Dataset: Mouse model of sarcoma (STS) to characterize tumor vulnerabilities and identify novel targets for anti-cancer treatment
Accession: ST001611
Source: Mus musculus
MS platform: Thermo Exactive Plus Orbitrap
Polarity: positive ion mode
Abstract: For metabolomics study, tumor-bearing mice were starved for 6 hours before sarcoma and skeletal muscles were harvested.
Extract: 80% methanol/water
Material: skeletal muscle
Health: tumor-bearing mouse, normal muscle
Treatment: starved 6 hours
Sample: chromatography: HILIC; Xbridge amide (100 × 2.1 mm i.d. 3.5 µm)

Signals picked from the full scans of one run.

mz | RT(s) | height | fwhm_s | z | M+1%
400.275 | 271 | 6.8e4 | 7 | - | -
438.290 | 271 | 5.3e4 | 7 | - | -
332.332 | 271 | 3.7e4 | 15 | - | -
717.588 | 271 | 3.4e4 | 29 | - | -
858.603 | 271 | 2.9e4 | 54 | 1 | 65
330.228 | 271 | 2.5e4 | 20 | - | -
236.149 | 271 | 2.3e4 | 55 | - | -
123.989 | 271 | 2.3e4 | 21 | - | -
252.678 | 271 | 2.1e4 | 7 | - | -
171.138 | 271 | 2.1e4 | 27 | - | -
817.557 | 271 | 1.8e4 | 14 | 2 | 88
778.574 | 271 | 1.8e4 | 18 | - | -
504.348 | 273 | 6.4e4 | 10 | 2 | 70
771.575 | 273 | 5.5e4 | 42 | 1 | 40
326.259 | 273 | 5.5e4 | 7 | - | -
170.093 | 273 | 3.7e4 | 33 | - | -
81.394 | 273 | 3.3e4 | 10 | - | -
84.946 | 273 | 2.9e4 | 21 | - | -
385.358 | 273 | 2.4e4 | 8 | - | -
92.620 | 273 | 2.4e4 | 8 | - | -
377.113 | 273 | 2.3e4 | 10 | - | -
360.326 | 273 | 2.1e4 | 35 | - | -
152.057 | 273 | 1.8e4 | 19 | - | -
114.091 | 274 | 2.6e5 | 10 | - | -
336.568 | 274 | 8.3e4 | 10 | 3 | 63
372.244 | 274 | 5.3e4 | 6 | 1 | 24
326.379 | 274 | 2.7e4 | 13 | - | -
412.275 | 274 | 2.5e4 | 8 | - | -
242.114 | 274 | 2.0e4 | 21 | - | -
254.118 | 274 | 1.9e4 | 17 | - | -
362.759 | 275 | 1.6e5 | 8 | 2 | 42
254.259 | 275 | 1.2e5 | 7 | - | -
160.133 | 275 | 1.0e5 | 22 | - | -
242.175 | 275 | 5.0e4 | 7 | 3 | 43
708.545 | 275 | 3.7e4 | 41 | - | -
431.295 | 275 | 3.2e4 | 24 | - | -
126.078 | 275 | 3.1e4 | 18 | - | -
142.086 | 275 | 2.9e4 | 35 | - | -
262.191 | 275 | 2.0e4 | 16 | - | -
358.228 | 277 | 2.7e4 | 6 | - | -
806.313 | 277 | 1.9e4 | 24 | 2 | 69
323.723 | 277 | 1.8e4 | 15 | - | -
398.259 | 278 | 4.0e5 | 7 | 1 | 27
444.301 | 278 | 8.0e4 | 7 | - | -
114.128 | 278 | 6.3e4 | 24 | - | -
283.196 | 278 | 3.7e4 | 6 | - | -
458.317 | 278 | 2.6e4 | 7 | - | -
706.538 | 280 | 4.0e5 | 44 | 1 | 46
790.537 | 280 | 2.5e5 | 39 | 1 | 46
123.055 | 280 | 1.8e5 | 11 | - | -
770.568 | 280 | 1.2e5 | 43 | - | -
279.159 | 280 | 8.1e4 | 226 | - | -
89.842 | 280 | 7.2e4 | 10 | - | -
238.228 | 280 | 6.7e4 | 9 | - | -
87.061 | 280 | 6.2e4 | 13 | - | -
92.509 | 280 | 5.0e4 | 14 | - | -
298.115 | 280 | 3.3e4 | 24 | - | -
84.396 | 280 | 2.8e4 | 6 | - | -
81.506 | 280 | 2.6e4 | 8 | - | -
92.620 | 280 | 2.4e4 | 10 | - | -
98.975 | 281 | 5.3e4 | 26 | - | -
293.202 | 281 | 3.3e4 | 6 | - | -
181.053 | 281 | 2.3e4 | 27 | - | -
465.442 | 283 | 2.0e4 | 33 | - | -
226.228 | 284 | 4.7e5 | 6 | 1 | 17
114.091 | 284 | 2.6e5 | 4 | - | -
342.337 | 284 | 7.1e4 | 6 | - | -
302.306 | 284 | 6.9e4 | 13 | 1 | 21
89.954 | 284 | 4.8e4 | 13 | - | -
430.960 | 284 | 3.1e4 | 23 | - | -
81.506 | 284 | 3.0e4 | 6 | - | -
87.841 | 284 | 2.1e4 | 11 | - | -
268.239 | 287 | 2.1e5 | 6 | 1 | 16
212.212 | 287 | 8.8e4 | 6 | - | -
233.201 | 287 | 5.2e4 | 7 | - | -
158.190 | 287 | 4.7e4 | 7 | - | -
225.208 | 287 | 1.9e4 | 7 | - | -
88.076 | 288 | 4.2e5 | 10 | - | -
209.201 | 288 | 3.0e5 | 7 | 1 | 18
362.759 | 288 | 2.0e5 | 9 | 2 | 45
84.285 | 288 | 2.0e5 | 10 | - | -
242.175 | 288 | 9.5e4 | 7 | 3 | 36
284.295 | 288 | 3.7e4 | 10 | - | -
157.134 | 288 | 2.2e4 | 14 | - | -
342.337 | 290 | 8.1e4 | 6 | - | -
230.248 | 290 | 5.2e4 | 7 | - | -
84.283 | 290 | 4.3e4 | 6 | - | -
377.146 | 290 | 2.1e4 | 14 | - | -
272.186 | 291 | 1.6e5 | 7 | - | -
246.109 | 291 | 9.9e4 | 6 | - | -
199.193 | 291 | 2.0e4 | 6 | - | -
339.141 | 291 | 1.8e4 | 17 | - | -
183.186 | 292 | 2.2e5 | 7 | 1 | 10
89.842 | 292 | 2.2e5 | 14 | - | -
301.140 | 292 | 9.3e4 | 31 | 1 | 20
288.290 | 292 | 2.6e4 | 10 | - | -
341.157 | 292 | 1.8e4 | 14 | - | -
821.530 | 294 | 3.5e4 | 38 | - | -
214.180 | 294 | 2.6e4 | 6 | - | -
87.063 | 295 | 4.7e5 | 11 | - | -
84.396 | 295 | 1.9e5 | 11 | - | -
81.394 | 295 | 1.6e5 | 17 | - | -
740.524 | 295 | 9.2e4 | 35 | - | -
87.174 | 295 | 7.5e4 | 26 | - | -
81.506 | 295 | 6.0e4 | 20 | - | -
195.641 | 295 | 5.0e4 | 37 | - | -
81.393 | 295 | 3.3e4 | 17 | - | -
87.841 | 295 | 3.3e4 | 11 | - | -
670.466 | 295 | 2.9e4 | 32 | 1 | 64
90.065 | 295 | 2.7e4 | 13 | - | -
195.892 | 295 | 2.3e4 | 35 | - | -
755.539 | 295 | 1.9e4 | 20 | - | -
342.264 | 297 | 1.1e5 | 13 | 1 | 16
455.189 | 297 | 9.5e4 | 20 | 1 | 26
212.118 | 297 | 4.0e4 | 6 | - | -
392.288 | 297 | 3.6e4 | 241 | - | -
375.337 | 297 | 2.1e4 | 6 | - | -
215.154 | 297 | 1.9e4 | 6 | - | -
88.076 | 298 | 4.2e5 | 14 | - | -
240.207 | 298 | 3.4e5 | 7 | 1 | 16
181.170 | 298 | 1.3e5 | 7 | - | -
184.181 | 298 | 1.1e5 | 9 | - | -
159.095 | 298 | 9.7e4 | 6 | - | -
228.098 | 298 | 5.6e4 | 27 | - | -
113.054 | 298 | 3.8e4 | 24 | - | -
286.311 | 298 | 2.5e4 | 16 | - | -
158.118 | 298 | 2.4e4 | 24 | - | -
115.095 | 298 | 2.3e4 | 130 | - | -
205.170 | 298 | 2.1e4 | 6 | - | -
782.598 | 300 | 2.2e5 | 14 | - | -
136.062 | 300 | 2.2e5 | 74 | - | -
123.055 | 300 | 1.7e5 | 17 | - | -
182.191 | 300 | 1.1e5 | 7 | - | -
282.218 | 300 | 8.9e4 | 7 | 1 | 14
223.181 | 300 | 6.6e4 | 7 | - | -
258.170 | 300 | 5.6e4 | 24 | - | -
327.008 | 300 | 5.3e4 | 246 | - | -
754.538 | 300 | 4.0e4 | 55 | - | -
246.098 | 300 | 3.7e4 | 6 | - | -
817.592 | 300 | 3.6e4 | 46 | - | -
157.170 | 300 | 2.8e4 | 7 | - | -
87.063 | 301 | 4.3e5 | 17 | - | -
98.975 | 301 | 1.3e5 | 16 | - | -
226.192 | 301 | 8.0e4 | 6 | - | -
136.940 | 301 | 6.9e4 | 20 | - | -
820.526 | 301 | 6.2e4 | 44 | - | -
144.982 | 301 | 4.9e4 | 9 | - | -
302.306 | 301 | 4.6e4 | 9 | - | -
218.943 | 301 | 3.1e4 | 11 | - | -
809.666 | 301 | 2.3e4 | 40 | - | -
452.322 | 301 | 2.0e4 | 9 | - | -
457.277 | 301 | 2.0e4 | 7 | - | -
258.149 | 301 | 2.0e4 | 10 | - | -
808.684 | 301 | 1.8e4 | 13 | - | -
225.139 | 302 | 8.1e4 | 7 | - | -
175.127 | 302 | 5.8e4 | 6 | - | -
300.290 | 302 | 2.9e4 | 10 | - | -
87.841 | 302 | 2.4e4 | 6 | - | -
218.078 | 304 | 7.8e4 | 7 | - | -
331.003 | 304 | 2.6e4 | 33 | - | -
265.191 | 304 | 2.2e4 | 11 | - | -
741.525 | 305 | 3.8e4 | 35 | - | -
158.165 | 305 | 3.5e4 | 7 | - | -
179.154 | 305 | 3.1e4 | 7 | - | -
88.076 | 307 | 4.7e5 | 13 | - | -
240.102 | 307 | 3.8e5 | 27 | - | -
468.441 | 307 | 1.9e5 | 45 | - | -
89.618 | 307 | 1.5e5 | 9 | - | -
81.394 | 307 | 1.5e5 | 21 | - | -
125.000 | 307 | 1.3e5 | 68 | - | -
138.049 | 307 | 8.1e4 | 6 | - | -
185.077 | 307 | 4.3e4 | 51 | - | -
846.540 | 307 | 3.4e4 | 34 | - | -
195.149 | 308 | 2.5e4 | 7 | - | -
213.172 | 308 | 2.3e4 | 9 | - | -
144.150 | 308 | 2.1e4 | 10 | - | -
87.287 | 308 | 2.1e4 | 10 | - | -
197.165 | 310 | 1.9e5 | 10 | 1 | 11
227.176 | 310 | 5.1e4 | 11 | - | -
114.066 | 311 | 3.4e5 | 4 | - | -
89.842 | 311 | 3.0e5 | 37 | - | -
816.590 | 311 | 6.1e4 | 47 | - | -
81.506 | 311 | 4.8e4 | 14 | - | -
808.662 | 311 | 4.7e4 | 48 | - | -
90.065 | 311 | 2.7e4 | 20 | - | -
748.527 | 312 | 4.4e5 | 43 | 1 | 43
241.105 | 312 | 5.7e4 | 26 | - | -
758.476 | 312 | 4.7e4 | 16 | - | -
202.969 | 312 | 4.6e4 | 10 | - | -
441.333 | 312 | 3.7e4 | 11 | 1 | 32
202.145 | 312 | 1.8e4 | 41 | - | -
88.076 | 314 | 4.1e5 | 13 | - | -
221.170 | 314 | 9.6e4 | 8 | 2 | 24
469.445 | 314 | 7.1e4 | 44 | - | -
192.160 | 314 | 3.2e4 | 27 | - | -
81.289 | 315 | 2.0e4 | 13 | - | -
84.508 | 318 | 1.1e5 | 21 | - | -
169.134 | 318 | 4.5e4 | 14 | - | -
399.347 | 318 | 3.1e4 | 246 | - | -
778.536 | 318 | 2.4e4 | 36 | - | -
